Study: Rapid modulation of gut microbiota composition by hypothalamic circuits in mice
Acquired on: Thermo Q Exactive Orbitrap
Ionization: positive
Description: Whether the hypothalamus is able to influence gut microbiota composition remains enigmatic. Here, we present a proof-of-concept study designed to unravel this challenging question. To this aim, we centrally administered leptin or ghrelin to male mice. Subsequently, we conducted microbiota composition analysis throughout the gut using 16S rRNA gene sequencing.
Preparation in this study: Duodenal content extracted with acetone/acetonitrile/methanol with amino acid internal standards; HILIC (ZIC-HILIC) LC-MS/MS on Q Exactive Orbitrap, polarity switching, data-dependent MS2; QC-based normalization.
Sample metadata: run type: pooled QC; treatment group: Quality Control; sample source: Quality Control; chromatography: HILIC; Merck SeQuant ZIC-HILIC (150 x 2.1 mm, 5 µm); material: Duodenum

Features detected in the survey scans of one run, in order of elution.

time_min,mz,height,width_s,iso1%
9.62,462.236,2.3e5,32,-
9.62,318.166,2.2e5,13,-
9.62,101.079,1.9e5,61,-
9.62,150.112,1.8e5,13,-
9.62,380.229,1.4e5,13,-
9.62,447.224,1.3e5,32,-
9.62,155.118,1.3e5,55,-
9.62,134.117,1.3e5,16,-
9.62,96.081,1.2e5,16,-
9.62,142.086,1.2e5,26,-
9.62,382.197,1.0e5,19,-
9.62,613.354,1.0e5,13,-
9.62,97.076,8.9e4,42,-
9.62,73.077,8.5e4,29,-
9.62,306.279,8.3e4,48,-
9.62,153.066,7.5e4,65,-
9.62,151.097,7.3e4,35,-
9.62,217.118,6.8e4,23,-
9.62,153.102,6.8e4,29,-
9.62,95.064,6.6e4,51,-
9.62,181.988,6.4e4,42,-
9.62,169.097,5.7e4,52,-
9.62,103.955,5.7e4,39,-
9.67,405.234,2.1e5,10,-
9.67,81.042,1.2e5,32,-
9.67,201.123,1.0e5,48,-
9.67,110.060,8.6e4,48,-
9.67,285.101,6.3e4,19,-
9.67,212.149,5.8e4,68,-
9.72,233.149,1.2e6,26,9
9.72,359.228,6.7e5,13,-
9.72,67.042,5.0e5,16,-
9.72,272.160,4.9e5,13,-
9.72,613.282,4.6e5,13,-
9.72,242.150,1.9e5,19,-
9.72,243.134,1.9e5,19,-
9.72,431.249,1.4e5,13,-
9.72,490.287,1.0e5,16,-
9.72,106.052,9.4e4,23,-
9.72,703.319,6.6e4,13,-
9.72,492.244,5.9e4,19,-
9.72,110.054,4.1e4,23,-
9.78,280.129,1.2e6,10,-
9.78,148.060,5.8e5,13,-
9.78,116.082,5.3e5,16,-
9.78,472.276,3.7e5,16,-
9.78,376.186,3.4e5,23,-
9.78,139.050,3.3e5,39,-
9.78,334.197,2.3e5,13,-
9.78,361.208,2.1e5,29,-
9.78,458.260,1.9e5,13,-
9.78,488.250,1.8e5,23,-
9.78,212.103,1.5e5,16,-
9.78,173.128,1.2e5,13,-
9.78,521.511,1.1e5,65,-
9.78,531.311,1.0e5,26,-
9.78,88.051,8.7e4,23,-
9.78,180.990,6.4e4,51,-
9.78,441.216,5.7e4,23,-
9.78,600.393,5.3e4,19,-
9.83,294.144,8.3e5,13,-
9.83,162.112,6.0e5,13,-
9.83,261.144,5.1e5,13,-
9.83,343.197,2.9e5,29,-
9.83,332.181,2.5e5,32,-
9.83,306.144,1.7e5,13,-
9.83,447.244,1.3e5,26,-
9.83,454.266,8.2e4,16,-
9.83,402.234,8.1e4,29,-
9.83,100.112,7.4e4,42,-
9.89,203.139,1.3e6,22,-
9.89,245.161,1.1e6,13,-
9.89,290.171,8.2e5,16,12
9.89,142.123,6.9e5,26,-
9.89,331.197,4.2e5,23,-
9.89,198.097,1.7e5,32,-
9.89,430.266,1.5e5,23,-
9.89,407.194,1.4e5,10,-
9.89,212.095,8.8e4,23,-
9.94,64.016,1.1e6,70,-
9.94,152.070,6.6e5,25,-
9.94,324.155,5.0e5,13,-
9.94,60.081,4.0e5,61,-
9.94,531.277,2.8e5,13,-
9.99,67.042,6.4e5,22,-
9.99,120.056,3.0e5,405,-
9.99,133.099,2.5e5,38,-
9.99,67.029,1.3e5,128,-
9.99,377.324,6.6e4,93,-
10.05,231.145,6.5e5,16,-
10.05,176.139,5.5e5,13,-
10.05,282.119,3.1e5,16,-
10.10,156.042,6.2e5,16,-
10.10,132.106,3.3e5,54,-
10.10,92.002,2.0e5,22,-
10.10,302.171,1.8e5,19,-
10.10,144.081,1.5e5,25,-
10.10,82.053,1.4e5,93,-
10.10,85.067,1.1e5,112,-
10.10,344.228,9.9e4,100,-
10.10,432.280,9.1e4,58,-
10.15,177.134,9.5e5,13,-
10.15,145.108,8.5e5,16,-
10.15,317.182,5.3e5,16,-
10.15,117.103,5.2e5,9,-
10.15,200.164,2.4e5,41,-
10.20,124.089,5.1e5,10,-
10.20,62.060,2.7e5,77,-
10.20,126.055,2.2e5,10,-
10.20,759.571,1.6e5,10,-
10.20,786.599,1.4e5,42,-
10.20,160.097,1.1e5,10,-
10.26,161.092,1.0e6,13,-
10.26,262.128,6.9e5,19,-
10.26,246.145,5.9e5,10,-
10.26,60.056,5.1e5,13,-
10.26,347.192,1.5e5,22,-
10.26,212.095,1.2e5,19,-
10.26,357.355,8.4e4,16,-
10.31,79.990,1.2e6,13,-
10.31,115.087,6.8e5,13,-
10.31,196.097,3.4e5,16,-
10.31,334.139,2.8e5,19,-
10.31,247.129,2.0e5,13,-
10.31,290.160,1.3e5,13,-
10.36,128.071,8.7e5,16,-
10.36,105.068,2.1e5,10,-
10.36,515.282,1.8e5,26,-
10.36,387.260,9.7e4,13,-
10.36,134.109,8.8e4,35,-
10.42,134.081,5.0e5,29,-
10.42,122.027,3.8e5,54,-
10.42,106.086,3.2e5,19,-
10.42,320.181,2.2e5,32,-
10.42,373.208,1.4e5,16,-
10.42,130.123,1.2e5,58,-
10.42,377.203,9.8e4,29,-
10.42,106.046,9.7e4,26,-
10.42,442.290,9.4e4,13,-
10.42,140.082,6.6e4,13,-
10.47,267.134,1.0e6,16,-
10.47,311.073,1.0e6,13,-
10.47,127.050,5.0e5,13,-
10.47,357.249,4.1e5,16,-
10.47,616.329,1.3e5,16,-
10.47,343.197,9.3e4,22,-
10.47,81.025,6.4e4,22,-
10.52,162.101,1.2e6,10,-
10.52,162.169,1.1e6,16,-
10.52,60.080,2.0e5,13,-
10.52,102.128,1.0e5,22,-
10.52,68.045,5.4e4,29,-
10.58,103.039,1.3e6,19,-
10.58,184.094,1.0e6,16,-
10.58,83.058,6.2e5,45,-
10.58,60.081,4.7e5,22,-
10.58,111.044,4.5e5,22,-
10.58,92.110,4.4e5,41,-
10.58,85.028,2.6e5,16,-
10.58,318.166,1.7e5,35,-
10.58,132.065,1.6e5,19,-
10.58,331.197,1.6e5,19,-
10.58,81.034,1.4e5,29,-
10.58,73.088,1.3e5,16,-
10.58,106.052,1.0e5,29,-
10.58,92.037,8.5e4,73,-
10.58,81.064,8.4e4,170,-
10.58,85.026,8.2e4,13,-
10.63,246.144,1.3e6,19,-
10.63,133.032,1.0e6,13,-
10.63,130.159,9.6e5,678,-
10.63,303.166,8.8e5,16,-
10.63,84.057,7.9e5,99,-
10.63,138.116,7.1e5,51,-
10.63,129.105,7.0e5,16,-
10.63,144.065,6.9e5,16,-
10.63,162.126,6.9e5,19,-
10.63,152.054,6.6e5,16,-
10.63,88.112,6.0e5,35,-
10.63,110.060,5.9e5,13,-
10.63,260.160,5.8e5,13,-
10.63,148.097,4.5e5,19,-
10.63,203.139,4.2e5,13,-
10.63,112.076,4.0e5,13,-
10.63,144.081,3.7e5,19,-
10.63,113.071,3.7e5,13,-
10.63,213.123,3.6e5,22,-
10.63,134.106,3.5e5,51,-
10.63,125.071,3.3e5,13,-
10.63,102.055,3.2e5,19,-
10.63,276.155,3.0e5,19,-
10.63,131.118,3.0e5,19,-
10.63,83.081,3.0e5,51,-
10.63,131.120,2.8e5,22,-
10.63,158.068,2.7e5,16,-
10.63,279.100,2.7e5,10,-
10.63,155.118,2.6e5,19,-
10.63,194.117,2.5e5,38,-
10.63,310.176,2.4e5,16,-
10.63,155.069,2.3e5,19,-
